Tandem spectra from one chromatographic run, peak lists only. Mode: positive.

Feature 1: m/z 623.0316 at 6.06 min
Major, > 50 %: 540.0037; 623.0320 | Moderate, 10–50 %: 393.9630; 413.9704; 415.9664; 455.9840; 475.9892; 477.9846; 558.0153 | Minor, ≤ 10 %: 269.9233; 289.9298; 311.9351; 329.9482; 331.9429; 351.9515; 353.9464; 395.9566; 457.9785; 478.9879; 541.0065

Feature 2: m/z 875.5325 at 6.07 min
Major, > 50 %: 875.5328 | Moderate, 10–50 %: 527.2955; 528.2999; 873.5164 | Minor, ≤ 10 %: 135.0888; 143.0603; 184.0516; 213.1466; 347.1856; 350.1846; 363.1514; 365.1927; 371.2126; 372.2157; 465.2320; 467.2755; 486.2860; 498.2028; 499.2060; 529.2946; 541.2739; 542.2840; 543.2924; 544.3040; 545.3016; 546.3058; 800.4791; 813.4637; 814.4888; 815.4138; 815.5083; 816.5085; 831.4700; 832.4807; 833.4460; 872.5015

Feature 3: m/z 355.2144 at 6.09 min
Major, > 50 %: 355.2141 | Moderate, 10–50 %: 353.1978 | Minor, ≤ 10 %: 119.0560; 159.0934; 183.0959

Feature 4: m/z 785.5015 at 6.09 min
Major, > 50 %: 467.2723; 783.4837 | Moderate, 10–50 %: 468.2753; 785.4929 | Minor, ≤ 10 %: 109.0715; 135.0894; 147.0907; 175.0527; 259.1515; 319.2125; 339.1822; 340.1873; 431.2879; 469.2795; 485.2760; 503.2758; 689.4564; 707.4686; 708.4693; 782.4699

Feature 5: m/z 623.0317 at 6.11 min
Major, > 50 %: 540.0041; 623.0316 | Moderate, 10–50 %: 393.9634; 415.9653; 455.9811; 475.9890; 477.9852; 558.0140 | Minor, ≤ 10 %: 289.9313; 331.9431; 351.9499; 413.9695; 457.9782; 478.9841; 541.0062

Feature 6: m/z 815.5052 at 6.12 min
Major, > 50 %: 815.5078 | Moderate, 10–50 %: 485.2839 | Minor, ≤ 10 %: 353.1997; 407.2086; 416.2195; 416.7249; 417.2263; 417.7266; 468.2827; 486.2866; 813.4980

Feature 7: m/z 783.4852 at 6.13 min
Major, > 50 %: 467.2722; 783.4835 | Moderate, 10–50 %: 468.2759; 781.4690 | Minor, ≤ 10 %: 95.0529; 109.0713; 121.0731; 133.0721; 135.0900; 147.0894; 149.1065; 161.1089; 175.0529; 175.1265; 187.0540; 189.1437; 201.0697; 203.1611; 213.1452; 215.0870; 217.1762; 259.1546; 319.2134; 339.1815; 401.2026; 431.2855; 451.2407; 465.2573; 469.2826; 485.2713; 503.2802; 517.2882; 689.4559; 690.4598; 707.4676; 708.4693

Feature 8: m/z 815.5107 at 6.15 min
Major, > 50 %: 815.5106 | Moderate, 10–50 %: 485.2837 | Minor, ≤ 10 %: 175.0523; 353.1986; 416.2287; 416.7303; 486.2861; 487.2891; 813.4922

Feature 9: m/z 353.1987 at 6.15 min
Major, > 50 %: 353.1987 | Minor, ≤ 10 %: 91.0214; 105.0390; 109.0728; 119.0567; 121.0685; 129.0423; 133.0750; 140.9970; 143.0591; 145.0748; 146.0790; 147.0904; 149.0702; 157.0779; 159.0943; 162.0557; 169.0769; 170.0850; 171.0982; 179.0135; 181.0824; 183.0970; 185.1161; 194.0743; 195.0845; 197.1090; 204.0835; 221.0298; 253.1856; 271.0802; 276.1204; 295.1105; 312.1443; 338.1474; 351.1557

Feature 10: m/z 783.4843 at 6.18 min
Major, > 50 %: 783.4847 | Moderate, 10–50 %: 467.2723 | Minor, ≤ 10 %: 319.2114; 339.1829; 340.1867; 465.2558; 466.2610; 468.2760; 469.2803; 781.4708

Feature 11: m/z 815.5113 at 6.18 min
Major, > 50 %: 815.5107 | Moderate, 10–50 %: 485.2836 | Minor, ≤ 10 %: 135.0898; 175.0531; 176.0559; 241.1410; 353.1993; 354.2010; 416.2328; 416.7326; 417.2354; 449.2272; 463.2462; 467.2684; 486.2872; 487.2900; 813.4968

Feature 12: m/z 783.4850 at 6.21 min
Major, > 50 %: 783.4850 | Moderate, 10–50 %: 467.2721 | Minor, ≤ 10 %: 319.2162; 339.1833; 340.1886; 353.1996; 434.3356; 465.2576; 466.2613; 468.2762; 469.2815; 713.4064; 714.4080; 739.4934; 765.4761; 781.4699

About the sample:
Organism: Sarcophyton glaucum
Mass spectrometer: maXis
Preparation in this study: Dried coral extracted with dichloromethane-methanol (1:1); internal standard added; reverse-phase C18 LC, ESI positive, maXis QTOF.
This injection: genotype: clade F; material: soft coral tissue, dried; extract: dichloromethane-methanol (1:1); latitude and longitude as deposited: 7.27 N, 134.53 E; method: C18 reverse phase, ESI positive, maXis
Project: Sarcophyton coral samples from Palau
Repository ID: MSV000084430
